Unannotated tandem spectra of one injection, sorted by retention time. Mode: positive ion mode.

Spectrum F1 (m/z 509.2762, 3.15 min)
87.0441 Th / 1, 89.0583 Th / 14, 101.0590 Th / 1, 133.0848 Th / 14, 134.0890 Th / 1, 145.0169 Th / 1, 145.0845 Th / 2, 155.0996 Th / 1, 166.0898 Th / 2, 177.1119 Th / 6, 181.0479 Th / 1, 188.1052 Th / 1, 189.1125 Th / 1, 221.1371 Th / 1, 247.1322 Th / 2, 261.1315 Th / 2, 269.1468 Th / 2, 349.1823 Th / 2, 393.2100 Th / 3, 394.2165 Th / 1, 437.2314 Th / 2, 449.2354 Th / 2, 476.2698 Th / 1, 481.2604 Th / 3, 482.2626 Th / 1, 484.2493 Th / 1, 493.2629 Th / 2, 498.2836 Th / 11, 498.7875 Th / 8, 499.2877 Th / 2, 499.7961 Th / 1, 506.2660 Th / 22, 506.7673 Th / 20, 507.2677 Th / 10, 507.7679 Th / 2, 509.2744 Th / 100

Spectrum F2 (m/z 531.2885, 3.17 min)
89.0588 Th / 7, 133.0849 Th / 8, 177.1122 Th / 2, 305.1582 Th / 2, 349.1850 Th / 2, 393.2109 Th / 3, 405.2116 Th / 2, 437.2329 Th / 3, 481.2635 Th / 3, 493.2603 Th / 2, 506.2685 Th / 1, 520.2974 Th / 14, 520.7993 Th / 9, 521.3005 Th / 2, 525.2885 Th / 2, 528.2792 Th / 30, 528.7819 Th / 20, 529.2834 Th / 9, 529.7827 Th / 1, 531.2881 Th / 100

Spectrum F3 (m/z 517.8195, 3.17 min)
87.0428 Th / 8, 89.0586 Th / 100, 101.0585 Th / 11, 133.0850 Th / 97, 134.0894 Th / 7, 144.0783 Th / 6, 145.0866 Th / 9, 166.0900 Th / 6, 177.1119 Th / 38, 188.1034 Th / 6, 189.1143 Th / 5, 194.1059 Th / 6, 195.1205 Th / 5, 236.1444 Th / 6, 247.1329 Th / 6, 258.1563 Th / 7, 261.1300 Th / 5, 283.1751 Th / 4, 291.1628 Th / 5, 305.1598 Th / 8, 327.2005 Th / 6, 349.1827 Th / 14, 361.1868 Th / 4, 393.2099 Th / 14, 405.2084 Th / 8, 415.2524 Th / 5, 437.2350 Th / 23, 449.2365 Th / 9, 459.2774 Th / 6, 481.2616 Th / 16, 487.7920 Th / 4, 493.2621 Th / 9, 509.3066 Th / 29, 509.8113 Th / 13, 516.2639 Th / 5, 517.8193 Th / 6

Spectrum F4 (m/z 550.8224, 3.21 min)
87.0429 Th / 7, 89.0590 Th / 58, 133.0849 Th / 71, 177.1115 Th / 33, 189.0444 Th / 7, 221.1377 Th / 9, 233.0689 Th / 10, 261.1312 Th / 7, 269.1464 Th / 11, 280.1714 Th / 6, 291.1619 Th / 7, 305.1554 Th / 7, 313.1755 Th / 11, 335.1882 Th / 5, 349.1818 Th / 11, 357.1982 Th / 7, 379.2172 Th / 6, 393.2113 Th / 9, 437.2336 Th / 14, 449.2387 Th / 7, 481.2624 Th / 18, 493.2569 Th / 14, 520.2975 Th / 10, 520.7925 Th / 7, 525.2942 Th / 12, 526.3060 Th / 5, 528.2727 Th / 8, 531.3179 Th / 17, 531.8188 Th / 12, 537.2853 Th / 9, 539.8306 Th / 18, 540.3373 Th / 12, 542.3115 Th / 100, 542.8115 Th / 85, 543.3137 Th / 18

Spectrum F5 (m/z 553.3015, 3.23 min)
89.0582 Th / 7, 133.0856 Th / 7, 177.1115 Th / 3, 189.0428 Th / 1, 305.1551 Th / 1, 313.1734 Th / 2, 349.1828 Th / 1, 393.2085 Th / 2, 437.2402 Th / 3, 481.2632 Th / 2, 493.2603 Th / 2, 525.2863 Th / 1, 526.2844 Th / 1, 528.2897 Th / 1, 537.2940 Th / 3, 542.3099 Th / 17, 542.8130 Th / 9, 543.3115 Th / 2, 550.2925 Th / 26, 550.7964 Th / 12, 551.2968 Th / 8, 551.7908 Th / 2, 553.3006 Th / 100

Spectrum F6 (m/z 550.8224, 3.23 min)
87.0445 Th / 7, 89.0584 Th / 54, 101.0578 Th / 6, 133.0849 Th / 71, 134.0883 Th / 8, 177.1113 Th / 29, 221.1401 Th / 9, 225.1189 Th / 6, 233.0689 Th / 9, 269.1460 Th / 13, 291.1611 Th / 10, 305.1563 Th / 10, 313.1733 Th / 9, 335.1894 Th / 6, 349.1826 Th / 9, 361.1815 Th / 5, 393.2101 Th / 12, 437.2335 Th / 17, 481.2609 Th / 12, 482.2571 Th / 6, 520.2928 Th / 7, 525.2903 Th / 15, 531.3207 Th / 11, 531.8204 Th / 13, 532.3356 Th / 5, 537.2947 Th / 9, 539.8306 Th / 11, 540.3358 Th / 13, 542.3103 Th / 100, 542.8091 Th / 60, 543.3099 Th / 12, 548.8463 Th / 5, 549.2408 Th / 6

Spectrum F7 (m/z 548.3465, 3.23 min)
89.0590 Th / 60, 133.0850 Th / 81, 177.1116 Th / 31, 189.0420 Th / 9, 221.1367 Th / 13, 233.0710 Th / 9, 247.1348 Th / 10, 261.1266 Th / 12, 276.1562 Th / 9, 277.0983 Th / 11, 277.1309 Th / 8, 291.1585 Th / 8, 305.1602 Th / 7, 313.1738 Th / 11, 349.1855 Th / 7, 393.2074 Th / 24, 405.2119 Th / 9, 437.2307 Th / 26, 449.2379 Th / 10, 481.2624 Th / 19, 493.2606 Th / 11, 521.3046 Th / 9, 525.2848 Th / 17, 528.2809 Th / 9, 531.3135 Th / 23, 531.8165 Th / 20, 532.3376 Th / 8, 537.2900 Th / 11, 539.8344 Th / 23, 540.3323 Th / 18, 542.3098 Th / 100, 542.8119 Th / 41, 543.3149 Th / 8

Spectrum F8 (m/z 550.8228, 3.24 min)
87.0425 Th / 6, 89.0588 Th / 100, 90.0631 Th / 5, 101.0614 Th / 7, 131.0710 Th / 5, 133.0851 Th / 99, 134.0875 Th / 8, 145.0846 Th / 9, 177.1115 Th / 62, 183.1094 Th / 5, 189.1135 Th / 5, 195.1233 Th / 5, 214.1261 Th / 5, 221.1380 Th / 15, 236.1419 Th / 8, 239.1507 Th / 7, 247.1337 Th / 7, 258.1587 Th / 9, 265.1626 Th / 7, 280.1674 Th / 5, 283.1750 Th / 9, 305.1620 Th / 6, 309.1895 Th / 5, 327.2022 Th / 6, 371.2276 Th / 8, 459.2788 Th / 8, 481.2686 Th / 6, 509.3081 Th / 6, 531.3185 Th / 14, 531.8205 Th / 7, 539.8361 Th / 8, 540.3319 Th / 9, 542.3113 Th / 45, 542.8108 Th / 23, 543.3092 Th / 10, 549.2734 Th / 10

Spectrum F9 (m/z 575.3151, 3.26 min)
89.0582 Th / 5, 133.0852 Th / 8, 177.1112 Th / 3, 233.0648 Th / 1, 247.1378 Th / 1, 269.1461 Th / 2, 277.0963 Th / 1, 305.1552 Th / 1, 313.1746 Th / 1, 349.1846 Th / 1, 393.2079 Th / 2, 405.2069 Th / 1, 437.2366 Th / 2, 449.2374 Th / 1, 481.2602 Th / 3, 493.2661 Th / 1, 525.2891 Th / 2, 537.2856 Th / 2, 542.3068 Th / 1, 564.3257 Th / 13, 564.8254 Th / 10, 565.3247 Th / 3, 572.3062 Th / 24, 572.8074 Th / 17, 573.3133 Th / 6, 575.3141 Th / 100

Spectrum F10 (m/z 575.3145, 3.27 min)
87.0418 Th / 1, 89.0586 Th / 5, 101.0587 Th / 2, 133.0851 Th / 9, 145.0845 Th / 1, 177.1118 Th / 2, 221.1391 Th / 1, 233.0716 Th / 2, 261.1296 Th / 1, 277.0977 Th / 1, 291.1637 Th / 1, 305.1652 Th / 1, 313.1824 Th / 1, 349.1769 Th / 1, 393.2102 Th / 2, 405.2125 Th / 1, 437.2355 Th / 2, 481.2625 Th / 3, 493.2593 Th / 1, 525.2861 Th / 4, 537.2846 Th / 2, 542.3141 Th / 1, 564.3214 Th / 12, 564.8235 Th / 8, 565.3240 Th / 2, 569.3170 Th / 2, 572.3055 Th / 22, 572.8118 Th / 14, 573.3076 Th / 7, 573.8131 Th / 2, 575.3143 Th / 100

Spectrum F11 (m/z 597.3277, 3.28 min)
89.0582 Th / 8, 101.0558 Th / 1, 133.0848 Th / 8, 166.0912 Th / 1, 177.1113 Th / 3, 194.1030 Th / 1, 221.1378 Th / 1, 233.0653 Th / 1, 269.1486 Th / 1, 305.1558 Th / 1, 335.1879 Th / 1, 335.6871 Th / 1, 349.1836 Th / 1, 357.1944 Th / 1, 393.2106 Th / 1, 405.2083 Th / 1, 437.2400 Th / 2, 438.2396 Th / 1, 449.2315 Th / 1, 481.2623 Th / 6, 493.2579 Th / 1, 525.2844 Th / 3, 537.2894 Th / 2, 569.3118 Th / 1, 570.3242 Th / 1, 572.3085 Th / 1, 581.3136 Th / 2, 582.3287 Th / 2, 586.3359 Th / 14, 586.8372 Th / 10, 587.3408 Th / 1, 594.3184 Th / 21, 594.8261 Th / 15, 595.3353 Th / 7, 597.3287 Th / 100

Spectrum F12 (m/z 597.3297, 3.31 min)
87.0427 Th / 2, 89.0586 Th / 17, 101.0584 Th / 3, 133.0848 Th / 19, 145.0829 Th / 1, 177.1133 Th / 8, 184.0731 Th / 1, 215.1278 Th / 1, 217.1063 Th / 1, 221.1386 Th / 5, 236.1441 Th / 1, 239.1529 Th / 1, 247.1369 Th / 2, 265.1682 Th / 2, 269.1499 Th / 2, 283.1673 Th / 2, 359.1379 Th / 2, 397.2510 Th / 1, 401.2260 Th / 1, 415.2567 Th / 2, 437.2336 Th / 2, 459.2813 Th / 1, 481.2670 Th / 2, 493.2596 Th / 2, 525.2876 Th / 1, 526.3019 Th / 2, 537.2902 Th / 3, 569.3179 Th / 1, 586.3342 Th / 12, 586.8375 Th / 10, 587.3411 Th / 3, 594.3179 Th / 21, 594.8294 Th / 15, 595.3353 Th / 9, 595.8291 Th / 2, 597.3289 Th / 100

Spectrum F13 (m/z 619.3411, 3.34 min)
89.0593 Th / 7, 133.0850 Th / 10, 177.1112 Th / 5, 212.9144 Th / 6, 227.9246 Th / 9, 228.9134 Th / 5, 229.9202 Th / 5, 243.9380 Th / 5, 245.9371 Th / 9, 247.9343 Th / 7, 248.9195 Th / 5, 267.9424 Th / 8, 269.9371 Th / 8, 274.9317 Th / 6, 287.9466 Th / 9, 288.9253 Th / 5, 289.9428 Th / 7, 291.9369 Th / 5, 329.9580 Th / 5, 331.9552 Th / 9, 351.9598 Th / 8, 393.9721 Th / 14, 413.9804 Th / 5, 455.9944 Th / 8, 475.9921 Th / 12, 477.9869 Th / 19, 540.0066 Th / 41, 541.0051 Th / 5, 558.0146 Th / 13, 608.3481 Th / 16, 608.8500 Th / 9, 609.3544 Th / 6, 616.3327 Th / 13, 616.8390 Th / 13, 617.3644 Th / 10, 619.3386 Th / 100

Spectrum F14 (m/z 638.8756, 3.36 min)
89.0585 Th / 70, 133.0837 Th / 52, 177.1099 Th / 50, 184.0773 Th / 12, 189.0440 Th / 15, 221.1339 Th / 21, 225.1128 Th / 12, 233.0705 Th / 13, 265.1708 Th / 11, 283.1759 Th / 14, 391.1836 Th / 11, 405.2050 Th / 14, 481.2628 Th / 17, 482.2596 Th / 12, 525.2934 Th / 31, 537.2826 Th / 17, 569.3164 Th / 23, 613.3484 Th / 16, 619.3468 Th / 11, 625.3484 Th / 14, 627.8760 Th / 14, 627.9161 Th / 16, 628.3733 Th / 16, 630.3644 Th / 100, 630.8619 Th / 88, 631.3654 Th / 23, 636.3064 Th / 13, 636.3963 Th / 17, 636.9030 Th / 18, 637.2875 Th / 36, 637.3479 Th / 27

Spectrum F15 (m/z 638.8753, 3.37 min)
87.0445 Th / 13, 89.0594 Th / 64, 124.9913 Th / 14, 133.0869 Th / 100, 145.0145 Th / 16, 177.1119 Th / 25, 188.1122 Th / 12, 199.0946 Th / 17, 221.1376 Th / 12, 233.0662 Th / 12, 265.1658 Th / 17, 361.1853 Th / 12, 365.1550 Th / 13, 365.2237 Th / 13, 393.2033 Th / 14, 409.2414 Th / 12, 417.1519 Th / 14, 437.2310 Th / 19, 481.2602 Th / 14, 484.2312 Th / 13, 508.2263 Th / 14, 525.2845 Th / 35, 569.3095 Th / 18, 577.3177 Th / 13, 581.3274 Th / 20, 619.3599 Th / 22, 627.8874 Th / 23, 628.3835 Th / 34, 630.3630 Th / 64, 630.8665 Th / 75, 631.3705 Th / 27, 631.8730 Th / 28, 635.2958 Th / 13, 635.3366 Th / 25, 636.3201 Th / 26, 637.3071 Th / 60

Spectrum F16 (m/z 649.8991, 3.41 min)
87.0439 Th / 23, 89.0572 Th / 75, 91.0646 Th / 11, 133.0849 Th / 100, 159.0630 Th / 11, 177.1121 Th / 57, 202.1225 Th / 12, 205.0629 Th / 11, 221.1378 Th / 24, 233.0703 Th / 14, 236.1390 Th / 13, 239.1547 Th / 13, 261.1330 Th / 13, 265.1616 Th / 21, 266.9359 Th / 12, 309.1644 Th / 19, 349.1777 Th / 22, 353.2321 Th / 12, 361.1819 Th / 20, 393.2014 Th / 19, 449.2258 Th / 12, 477.1107 Th / 11, 478.7728 Th / 12, 481.2898 Th / 13, 510.5182 Th / 12, 525.2948 Th / 26, 555.2914 Th / 12, 581.3204 Th / 28, 608.3788 Th / 14, 613.3566 Th / 13, 636.3859 Th / 15, 641.8846 Th / 18, 642.3811 Th / 18, 647.3409 Th / 17, 648.3519 Th / 33, 649.8934 Th / 46

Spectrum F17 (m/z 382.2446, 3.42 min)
125.0966 Th / 4, 215.1280 Th / 100, 216.1297 Th / 10, 347.2088 Th / 40, 348.2061 Th / 5, 365.2170 Th / 17, 366.2236 Th / 5, 380.2025 Th / 7

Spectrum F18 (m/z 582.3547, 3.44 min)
89.0619 Th / 35, 102.0661 Th / 15, 111.0699 Th / 12, 118.0901 Th / 11, 124.0808 Th / 29, 133.0857 Th / 100, 134.0878 Th / 12, 139.1131 Th / 12, 146.0883 Th / 18, 167.1299 Th / 11, 177.1117 Th / 46, 178.1199 Th / 13, 179.1471 Th / 11, 184.0705 Th / 40, 185.1060 Th / 15, 199.1260 Th / 20, 221.1372 Th / 51, 239.1245 Th / 13, 241.1007 Th / 11, 243.1505 Th / 32, 249.1154 Th / 13, 270.0929 Th / 12, 276.1544 Th / 11, 287.1497 Th / 15, 354.1878 Th / 11, 395.1268 Th / 11, 473.8980 Th / 11, 526.5959 Th / 15, 567.2888 Th / 12, 571.8469 Th / 12, 579.2813 Th / 31, 579.3195 Th / 24, 579.3530 Th / 24, 580.3076 Th / 13, 580.3473 Th / 14, 580.8088 Th / 16

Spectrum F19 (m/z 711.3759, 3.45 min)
89.0584 Th / 2, 153.0292 Th / 2, 155.1000 Th / 2, 163.0292 Th / 2, 223.0289 Th / 2, 255.0948 Th / 2, 292.1523 Th / 2, 349.1971 Th / 3, 353.1581 Th / 5, 380.1096 Th / 2, 384.2274 Th / 2, 393.2203 Th / 2, 399.1985 Th / 2, 407.1936 Th / 2, 467.2160 Th / 3, 483.6936 Th / 2, 517.2422 Th / 2, 523.2620 Th / 2, 549.1652 Th / 3, 616.7266 Th / 2, 649.3416 Th / 3, 649.3874 Th / 2, 652.3720 Th / 3, 665.3770 Th / 4, 666.3812 Th / 2, 672.2921 Th / 2, 677.1641 Th / 2, 691.3918 Th / 2, 701.9852 Th / 2, 707.3955 Th / 12, 707.8932 Th / 35, 708.3990 Th / 14, 708.9028 Th / 5, 709.2599 Th / 3, 709.3580 Th / 4, 711.3786 Th / 100

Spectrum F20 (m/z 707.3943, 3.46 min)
89.0586 Th / 8, 133.0844 Th / 7, 177.0150 Th / 7, 177.1090 Th / 14, 201.1142 Th / 23, 202.1149 Th / 8, 212.1248 Th / 8, 245.1357 Th / 12, 289.1434 Th / 14, 333.1930 Th / 9, 351.2240 Th / 10, 353.1607 Th / 7, 363.1075 Th / 6, 363.1696 Th / 6, 378.2428 Th / 7, 379.2122 Th / 7, 437.1794 Th / 6, 465.7720 Th / 7, 493.2325 Th / 8, 503.1343 Th / 9, 537.2825 Th / 6, 555.3098 Th / 6, 599.8260 Th / 6, 625.3449 Th / 8, 665.3647 Th / 7, 669.3782 Th / 7, 689.3517 Th / 7, 689.3964 Th / 15, 696.4060 Th / 32, 696.9056 Th / 11, 697.4085 Th / 10, 704.3932 Th / 34, 704.9043 Th / 22, 705.4066 Th / 37, 705.8600 Th / 6, 707.3937 Th / 100

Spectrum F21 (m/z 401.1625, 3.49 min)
89.0578 Th / 7, 117.0901 Th / 5, 130.0796 Th / 4, 133.0870 Th / 5, 167.0720 Th / 19, 205.0831 Th / 4, 207.0762 Th / 6, 217.0877 Th / 11, 225.0683 Th / 5, 247.0930 Th / 5, 303.0893 Th / 5, 330.1107 Th / 10, 331.1124 Th / 6, 339.1196 Th / 4, 343.1271 Th / 5, 351.1358 Th / 7, 383.1508 Th / 12, 384.1647 Th / 7, 399.1980 Th / 100

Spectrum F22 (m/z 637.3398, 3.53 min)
89.0573 Th / 7, 117.0897 Th / 2, 122.0626 Th / 2, 125.0017 Th / 2, 133.0853 Th / 2, 153.0616 Th / 2, 167.0714 Th / 4, 177.1120 Th / 2, 185.1077 Th / 2, 201.0698 Th / 2, 232.1244 Th / 1, 250.0686 Th / 1, 251.1234 Th / 2, 277.0973 Th / 2, 313.0931 Th / 3, 330.1410 Th / 1, 339.2193 Th / 1, 345.1261 Th / 1, 367.2051 Th / 2, 435.1590 Th / 2, 442.6671 Th / 2, 448.2185 Th / 2, 458.1756 Th / 1, 458.2417 Th / 1, 464.2765 Th / 3, 556.7441 Th / 1, 576.2460 Th / 2, 582.3011 Th / 2, 588.2598 Th / 2, 591.3350 Th / 2, 592.3376 Th / 2, 617.3169 Th / 3, 619.3778 Th / 2, 634.3892 Th / 4, 635.3238 Th / 12, 637.3400 Th / 100

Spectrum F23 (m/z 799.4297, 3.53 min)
97.0693 Th / 2, 183.0987 Th / 3, 201.1118 Th / 2, 202.1193 Th / 2, 203.0267 Th / 2, 245.1452 Th / 3, 281.1227 Th / 2, 284.0628 Th / 2, 285.2917 Th / 2, 292.1062 Th / 2, 298.1211 Th / 2, 319.1171 Th / 2, 354.1197 Th / 2, 361.0916 Th / 2, 369.1186 Th / 2, 373.1925 Th / 2, 426.1725 Th / 2, 433.1053 Th / 2, 439.1921 Th / 2, 444.1057 Th / 2, 447.2490 Th / 2, 515.6140 Th / 2, 522.1953 Th / 2, 605.1912 Th / 2, 624.2477 Th / 2, 628.3436 Th / 2, 753.4305 Th / 5, 778.4411 Th / 2, 793.0873 Th / 2, 795.4473 Th / 2, 795.4803 Th / 2, 795.5213 Th / 2, 796.3994 Th / 2, 797.3588 Th / 3, 797.4688 Th / 2, 799.4283 Th / 100

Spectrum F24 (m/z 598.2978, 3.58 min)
89.0589 Th / 9, 133.0832 Th / 8, 184.0730 Th / 100, 185.0757 Th / 7, 187.1341 Th / 5, 595.3311 Th / 11, 596.3074 Th / 4, 596.3502 Th / 5, 598.2945 Th / 49

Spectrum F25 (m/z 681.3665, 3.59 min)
159.0380 Th / 1, 161.1299 Th / 1, 184.0768 Th / 3, 189.0533 Th / 2, 216.0782 Th / 1, 249.0349 Th / 2, 271.1461 Th / 2, 293.0812 Th / 2, 337.1617 Th / 2, 346.1518 Th / 1, 351.2087 Th / 3, 358.1643 Th / 1, 376.1000 Th / 1, 381.1939 Th / 2, 382.0204 Th / 2, 386.1594 Th / 1, 408.2506 Th / 1, 424.1800 Th / 2, 456.1288 Th / 2, 502.2514 Th / 2, 507.2684 Th / 1, 533.1454 Th / 1, 598.2106 Th / 1, 603.3661 Th / 1, 619.3345 Th / 2, 620.8530 Th / 2, 661.3390 Th / 1, 677.3966 Th / 2, 677.6941 Th / 1, 678.2778 Th / 2, 678.3487 Th / 1, 679.2170 Th / 1, 679.2555 Th / 2, 679.3445 Th / 6, 679.7877 Th / 2, 681.3652 Th / 100

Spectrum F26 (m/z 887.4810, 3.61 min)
133.0876 Th / 2, 149.0825 Th / 1, 183.0433 Th / 1, 183.1108 Th / 1, 201.1158 Th / 1, 210.1481 Th / 1, 233.1676 Th / 1, 239.0582 Th / 1, 277.0810 Th / 1, 411.2318 Th / 1, 417.1749 Th / 1, 425.1745 Th / 1, 426.1637 Th / 1, 437.2194 Th / 1, 451.2448 Th / 1, 453.1611 Th / 1, 481.0994 Th / 1, 523.2897 Th / 1, 528.2690 Th / 1, 546.1501 Th / 1, 614.2386 Th / 2, 678.1051 Th / 1, 687.6705 Th / 1, 744.4390 Th / 1, 829.4930 Th / 1, 841.4905 Th / 2, 856.3564 Th / 1, 869.4709 Th / 1, 882.5319 Th / 2, 883.4528 Th / 1, 883.5161 Th / 2, 883.5707 Th / 3, 884.5155 Th / 2, 885.4727 Th / 5, 885.5706 Th / 2, 887.4838 Th / 100

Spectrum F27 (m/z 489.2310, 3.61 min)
89.0589 Th / 4, 89.0791 Th / 2, 90.0656 Th / 2, 129.0918 Th / 2, 133.0862 Th / 4, 147.0397 Th / 2, 166.0892 Th / 3, 175.0907 Th / 4, 184.1688 Th / 2, 217.1337 Th / 2, 221.1263 Th / 2, 223.1472 Th / 2, 234.1178 Th / 2, 245.0861 Th / 2, 254.1356 Th / 2, 261.1293 Th / 2, 262.1242 Th / 2, 290.2064 Th / 2, 309.1636 Th / 2, 319.1384 Th / 6, 326.1752 Th / 2, 339.6816 Th / 2, 342.1640 Th / 2, 347.6920 Th / 2, 399.1500 Th / 2, 427.2812 Th / 2, 431.2329 Th / 6, 432.2351 Th / 2, 449.7377 Th / 2, 451.3018 Th / 2, 467.2521 Th / 2, 471.2255 Th / 2, 472.2300 Th / 2, 486.2880 Th / 2, 487.2546 Th / 12, 489.2302 Th / 100

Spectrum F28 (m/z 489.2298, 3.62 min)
89.0590 Th / 8, 121.0639 Th / 3, 133.0841 Th / 5, 167.0697 Th / 3, 177.1092 Th / 2, 188.1066 Th / 3, 319.1313 Th / 6, 431.2292 Th / 4, 486.2450 Th / 3, 487.2491 Th / 61, 489.2305 Th / 100

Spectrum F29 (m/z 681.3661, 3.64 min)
87.0448 Th / 1, 89.0620 Th / 1, 116.0439 Th / 1, 128.0475 Th / 1, 137.0585 Th / 1, 184.0730 Th / 1, 191.0821 Th / 1, 205.0465 Th / 1, 211.1015 Th / 1, 215.1312 Th / 1, 218.0789 Th / 1, 243.1177 Th / 1, 259.1128 Th / 1, 259.1546 Th / 1, 278.0876 Th / 1, 304.0745 Th / 1, 336.1875 Th / 1, 349.0237 Th / 1, 351.2151 Th / 3, 370.1023 Th / 1, 371.1733 Th / 1, 393.2111 Th / 1, 425.0638 Th / 1, 428.9848 Th / 1, 449.7453 Th / 1, 493.2590 Th / 1, 505.0925 Th / 1, 612.3022 Th / 1, 635.3575 Th / 1, 673.6166 Th / 1, 677.8873 Th / 1, 678.3298 Th / 1, 678.4113 Th / 2, 679.2926 Th / 1, 679.3633 Th / 2, 681.3665 Th / 100

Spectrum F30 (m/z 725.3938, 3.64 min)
89.0576 Th / 3, 133.0984 Th / 1, 139.0374 Th / 1, 184.0737 Th / 2, 215.1277 Th / 1, 216.1234 Th / 1, 233.0699 Th / 1, 237.1684 Th / 1, 247.0994 Th / 1, 296.1348 Th / 1, 299.1418 Th / 1, 301.1559 Th / 1, 319.1857 Th / 1, 329.1165 Th / 1, 335.1502 Th / 1, 349.1494 Th / 1, 349.2366 Th / 1, 351.2194 Th / 1, 375.1724 Th / 1, 383.0616 Th / 1, 398.1747 Th / 1, 399.2352 Th / 1, 431.1970 Th / 1, 435.0840 Th / 1, 450.7160 Th / 1, 471.6540 Th / 1, 622.0093 Th / 1, 644.8689 Th / 1, 688.3517 Th / 1, 715.2856 Th / 1, 716.7180 Th / 1, 721.8989 Th / 1, 722.3552 Th / 1, 722.4387 Th / 2, 723.3648 Th / 3, 725.3929 Th / 100

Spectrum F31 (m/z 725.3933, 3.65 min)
84.0765 Th / 1, 123.0407 Th / 1, 130.0377 Th / 1, 133.0797 Th / 1, 164.0911 Th / 1, 179.0702 Th / 1, 181.0473 Th / 1, 211.1185 Th / 1, 215.1263 Th / 2, 222.0746 Th / 1, 293.1713 Th / 1, 307.1010 Th / 1, 329.0956 Th / 1, 332.1111 Th / 1, 351.2161 Th / 1, 352.2253 Th / 1, 381.1189 Th / 1, 382.6834 Th / 1, 393.1400 Th / 1, 393.2265 Th / 1, 496.1710 Th / 1, 514.7415 Th / 1, 537.2935 Th / 1, 552.0156 Th / 1, 560.3094 Th / 1, 607.3192 Th / 1, 665.6953 Th / 1, 681.1984 Th / 1, 683.3484 Th / 1, 686.4091 Th / 1, 721.4295 Th / 1, 722.3545 Th / 1, 722.3970 Th / 1, 722.4534 Th / 1, 723.3818 Th / 3, 725.3940 Th / 100

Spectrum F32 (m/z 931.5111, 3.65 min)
157.0908 Th / 2, 181.0673 Th / 2, 181.1247 Th / 2, 227.0583 Th / 2, 234.1246 Th / 2, 247.0574 Th / 2, 301.1069 Th / 2, 349.0773 Th / 2, 385.2337 Th / 2, 386.1473 Th / 2, 387.0866 Th / 2, 393.2079 Th / 2, 393.2325 Th / 2, 427.1725 Th / 2, 452.1905 Th / 2, 477.2599 Th / 2, 505.1606 Th / 2, 528.1747 Th / 2, 533.7039 Th / 2, 543.1283 Th / 2, 609.2504 Th / 2, 680.1343 Th / 2, 703.8090 Th / 2, 729.6881 Th / 2, 747.3600 Th / 2, 773.4426 Th / 2, 815.4149 Th / 2, 884.4871 Th / 2, 885.5051 Th / 2, 911.4764 Th / 2, 927.4711 Th / 2, 927.5588 Th / 9, 928.3698 Th / 2, 928.5590 Th / 4, 929.4910 Th / 6, 931.5071 Th / 100

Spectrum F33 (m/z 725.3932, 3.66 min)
155.0797 Th / 1, 191.0862 Th / 1, 215.1284 Th / 1, 291.1176 Th / 1, 537.2961 Th / 1, 704.4072 Th / 1, 721.4498 Th / 1, 722.2299 Th / 1, 722.4364 Th / 1, 722.8994 Th / 1, 723.2659 Th / 1, 723.3510 Th / 1, 723.4220 Th / 1, 725.3934 Th / 100

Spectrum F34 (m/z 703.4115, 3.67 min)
87.0400 Th / 10, 90.0515 Th / 9, 133.0889 Th / 20, 145.0854 Th / 13, 177.1106 Th / 26, 178.1170 Th / 15, 187.1434 Th / 9, 215.1283 Th / 100, 216.1285 Th / 20, 233.1389 Th / 18, 259.1541 Th / 10, 277.1619 Th / 13, 299.0699 Th / 11, 303.1774 Th / 12, 304.1898 Th / 12, 320.1732 Th / 10, 326.1146 Th / 11, 347.2021 Th / 14, 391.2380 Th / 11, 421.2465 Th / 10, 429.2612 Th / 9, 479.2870 Th / 9, 514.9494 Th / 9, 534.7967 Th / 10, 535.7215 Th / 12, 647.3105 Th / 9, 653.3543 Th / 10, 675.3441 Th / 9, 682.3804 Th / 13, 685.4049 Th / 45, 686.3961 Th / 29, 689.4479 Th / 12, 699.7130 Th / 9, 701.2699 Th / 10, 701.3412 Th / 14, 703.4080 Th / 63

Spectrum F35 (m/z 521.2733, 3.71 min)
80.0545 Th / 2, 87.0446 Th / 3, 89.0593 Th / 15, 133.0829 Th / 6, 155.1049 Th / 3, 157.0863 Th / 4, 176.0746 Th / 2, 178.1134 Th / 3, 183.0998 Th / 3, 189.0460 Th / 3, 199.1333 Th / 3, 201.0884 Th / 3, 201.1110 Th / 12, 207.0506 Th / 5, 212.0802 Th / 3, 214.1117 Th / 3, 227.1238 Th / 3, 243.1551 Th / 3, 245.1436 Th / 5, 255.1228 Th / 4, 277.0934 Th / 2, 283.1763 Th / 3, 317.1336 Th / 2, 371.2248 Th / 2, 396.2018 Th / 3, 429.2067 Th / 3, 501.2790 Th / 7, 501.7733 Th / 6, 502.2888 Th / 3, 503.2221 Th / 3, 510.2748 Th / 3, 518.2668 Th / 18, 518.6867 Th / 2, 518.7767 Th / 17, 519.2775 Th / 30, 521.2770 Th / 100

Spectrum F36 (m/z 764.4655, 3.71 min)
89.0583 Th / 9, 125.0970 Th / 5, 133.0846 Th / 25, 145.0881 Th / 12, 153.0558 Th / 5, 167.0685 Th / 5, 177.1125 Th / 13, 215.1280 Th / 84, 216.1307 Th / 12, 228.1291 Th / 4, 259.1525 Th / 19, 303.1809 Th / 21, 304.1810 Th / 4, 315.1032 Th / 4, 315.1674 Th / 6, 329.1973 Th / 5, 347.2032 Th / 6, 348.1926 Th / 4, 355.1190 Th / 7, 356.1914 Th / 7, 359.1053 Th / 4, 359.1342 Th / 5, 385.1375 Th / 6, 433.1955 Th / 5, 500.7868 Th / 6, 565.2134 Th / 5, 581.3176 Th / 7, 675.2717 Th / 4, 747.4445 Th / 16, 748.4257 Th / 11, 749.4592 Th / 4, 761.3447 Th / 9, 761.4105 Th / 5, 762.3500 Th / 6, 762.4140 Th / 4, 764.4675 Th / 100

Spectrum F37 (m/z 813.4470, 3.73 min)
177.1119 Th / 1, 215.1308 Th / 1, 216.1264 Th / 1, 304.1816 Th / 1, 625.3264 Th / 1, 792.4653 Th / 1, 809.5048 Th / 2, 810.4942 Th / 1, 811.4182 Th / 1, 813.4453 Th / 100

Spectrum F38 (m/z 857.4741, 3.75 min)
87.0381 Th / 1, 89.0617 Th / 1, 133.0858 Th / 1, 135.1199 Th / 1, 145.0910 Th / 1, 175.0907 Th / 1, 181.0508 Th / 1, 188.0538 Th / 1, 215.1286 Th / 2, 216.1293 Th / 1, 267.0095 Th / 1, 295.0362 Th / 1, 295.0673 Th / 1, 320.1049 Th / 1, 372.1757 Th / 1, 385.1389 Th / 1, 393.1971 Th / 1, 401.1407 Th / 1, 433.1474 Th / 1, 449.2595 Th / 1, 471.2309 Th / 1, 484.2492 Th / 1, 518.2310 Th / 1, 541.3239 Th / 1, 556.2046 Th / 1, 596.2947 Th / 1, 669.3700 Th / 1, 719.1385 Th / 1, 730.8292 Th / 1, 818.4687 Th / 1, 853.4272 Th / 1, 853.5197 Th / 3, 854.5335 Th / 1, 855.5098 Th / 1, 855.5535 Th / 1, 857.4727 Th / 100

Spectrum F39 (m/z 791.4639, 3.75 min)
89.0586 Th / 32, 101.0588 Th / 8, 133.0831 Th / 33, 145.0873 Th / 6, 165.0523 Th / 5, 171.1045 Th / 13, 177.1075 Th / 7, 189.1101 Th / 13, 215.1279 Th / 100, 215.1640 Th / 6, 217.1366 Th / 6, 221.1391 Th / 6, 233.0806 Th / 8, 259.1566 Th / 13, 262.1355 Th / 6, 277.1600 Th / 8, 303.1773 Th / 14, 315.1854 Th / 6, 321.1893 Th / 8, 371.1512 Th / 5, 383.1924 Th / 5, 391.2345 Th / 7, 403.2340 Th / 7, 431.1908 Th / 7, 435.2586 Th / 6, 435.7050 Th / 6, 507.3062 Th / 5, 542.2610 Th / 6, 554.1813 Th / 6, 595.1563 Th / 5, 686.4132 Th / 7, 773.4576 Th / 20, 774.4315 Th / 15, 788.3820 Th / 6, 789.3103 Th / 10, 791.4661 Th / 77

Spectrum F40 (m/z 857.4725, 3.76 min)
189.1105 Th / 1, 215.1285 Th / 1, 216.1332 Th / 1, 669.3668 Th / 1, 853.5162 Th / 4, 854.5204 Th / 2, 855.4143 Th / 1, 855.5438 Th / 1, 857.4725 Th / 100
